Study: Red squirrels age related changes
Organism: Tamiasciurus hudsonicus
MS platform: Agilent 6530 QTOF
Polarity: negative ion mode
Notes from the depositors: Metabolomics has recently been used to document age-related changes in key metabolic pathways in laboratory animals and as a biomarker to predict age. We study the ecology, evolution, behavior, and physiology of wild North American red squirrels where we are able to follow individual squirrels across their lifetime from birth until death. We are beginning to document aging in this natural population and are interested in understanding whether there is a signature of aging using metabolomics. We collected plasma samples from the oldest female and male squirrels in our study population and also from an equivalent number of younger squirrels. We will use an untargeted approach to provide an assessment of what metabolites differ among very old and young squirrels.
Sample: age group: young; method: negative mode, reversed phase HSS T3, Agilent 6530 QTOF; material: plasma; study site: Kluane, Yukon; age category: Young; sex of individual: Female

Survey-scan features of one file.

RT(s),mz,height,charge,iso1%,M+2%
66,258.951,1.9e3,-,-,-
66,232.938,1.8e3,-,-,-
66,139.001,1.7e3,-,-,-
67,142.050,3.8e3,-,-,-
67,288.923,2.3e3,-,-,-
67,193.069,3.4e3,-,-,-
67,316.103,1.6e3,-,-,-
68,252.949,2.5e3,-,-,-
68,247.045,2.4e3,-,-,-
68,396.049,2.0e3,-,-,-
68,160.841,1.7e3,-,-,-
69,238.032,5.2e3,-,-,-
69,197.807,4.0e3,-,-,-
69,207.049,3.6e3,1,14,-
69,379.093,2.0e3,-,-,-
69,284.978,1.8e3,-,-,-
69,325.023,3.8e3,-,-,-
69,280.046,3.0e3,-,-,-
69,164.947,2.4e3,-,-,-
70,208.978,4.7e3,1,10,-
70,195.810,3.6e3,-,-,-
71,199.804,1.9e3,-,-,-
71,213.889,1.8e3,-,-,-
73,305.942,1.8e3,-,-,-
73,297.999,1.7e3,-,-,-
73,129.033,1.2e4,-,-,-
73,308.097,8.4e3,-,-,-
73,196.022,6.9e3,-,-,-
73,187.994,4.5e3,-,-,-
73,288.878,2.7e3,-,-,-
73,337.019,2.3e3,-,-,-
73,342.046,2.2e3,-,-,-
73,389.049,1.9e3,-,-,-
74,73.030,9.7e3,-,-,-
74,247.984,6.6e3,-,-,-
74,257.077,6.4e3,-,-,-
74,396.115,6.0e3,1,24,-
74,164.011,4.7e3,-,-,-
74,290.877,2.6e3,-,-,-
74,418.098,2.4e3,-,-,-
